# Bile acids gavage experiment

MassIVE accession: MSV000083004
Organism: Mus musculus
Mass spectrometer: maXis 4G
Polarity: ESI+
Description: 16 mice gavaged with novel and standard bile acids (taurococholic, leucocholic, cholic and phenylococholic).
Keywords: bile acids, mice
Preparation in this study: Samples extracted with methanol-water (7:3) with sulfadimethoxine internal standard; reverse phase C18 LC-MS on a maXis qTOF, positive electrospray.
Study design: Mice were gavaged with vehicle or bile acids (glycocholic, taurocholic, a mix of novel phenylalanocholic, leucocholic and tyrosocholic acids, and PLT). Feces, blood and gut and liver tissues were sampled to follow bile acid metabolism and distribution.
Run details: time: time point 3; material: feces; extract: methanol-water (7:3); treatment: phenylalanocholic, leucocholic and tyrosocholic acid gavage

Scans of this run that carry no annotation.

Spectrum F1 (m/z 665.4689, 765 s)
strong (>30%): 597.4873 598.4870
medium (5-30%): 226.9492 273.1872 600.4852 663.4640
weak (<5%): 81.0737 90.0571 117.0893 136.0562 177.0467 191.1264 233.1786 234.1833 266.1045 278.1396 282.6875 311.2860 313.1933 322.9764 325.0940 353.2323 389.2513 395.2023 437.2737 483.1843 505.3438 599.4710

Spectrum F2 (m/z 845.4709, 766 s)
strong (>30%): 158.9672 226.9518
medium (5-30%): 90.9818 133.0818 151.1539 179.1104 181.0840 193.1370 195.1026 205.0427 227.0271 270.9725 279.1208 299.0462 307.2180 317.2009 534.8752 641.5062

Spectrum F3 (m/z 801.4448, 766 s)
strong (>30%): 158.9662 226.9516
medium (5-30%): 81.0761 90.9819 99.0460 145.1271 160.9639 179.1213 223.0980 224.0977 290.2614 295.1990 306.1703 321.1987 337.1591 365.2445 431.2982 597.4847
weak (<5%): 163.0334 187.0313 395.0113 401.1945 514.7827 795.5812 799.7255

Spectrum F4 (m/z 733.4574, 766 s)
strong (>30%): 597.4826
medium (5-30%): 175.0366 187.0293 189.0539 327.2005 357.2114 422.8433 597.4059 598.4901 599.4866
weak (<5%): 193.0973 211.0953 313.1654 513.2839

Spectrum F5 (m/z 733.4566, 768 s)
strong (>30%): 597.4843 598.4832
medium (5-30%): 123.0460 157.1217 159.1367 181.0776 226.9507 235.1339 291.1134 294.9372 300.1718 311.1470 392.8804 485.1114 539.3061 573.3432 598.4360 599.4880

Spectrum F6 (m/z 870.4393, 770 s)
strong (>30%): 226.9520
medium (5-30%): 158.9631 293.1288 295.1430 597.4919
weak (<5%): 137.1008 148.9898 161.0211 165.0558 184.9790 187.0786 189.1483 200.1234 246.2459 269.0327 273.1098 279.1844 280.9955 294.9418 297.1315 312.9884 321.1894 351.1577 391.2073 553.2604 598.4683 783.4958

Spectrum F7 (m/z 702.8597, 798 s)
strong (>30%): 226.9517
medium (5-30%): 158.9652 294.9391 362.9253 430.9124
weak (<5%): 200.9539 227.9535 228.9552

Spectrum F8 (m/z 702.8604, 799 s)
strong (>30%): 226.9510
medium (5-30%): 158.9652 227.9564 294.9377 362.9257
weak (<5%): 200.9541 228.9490 430.8999
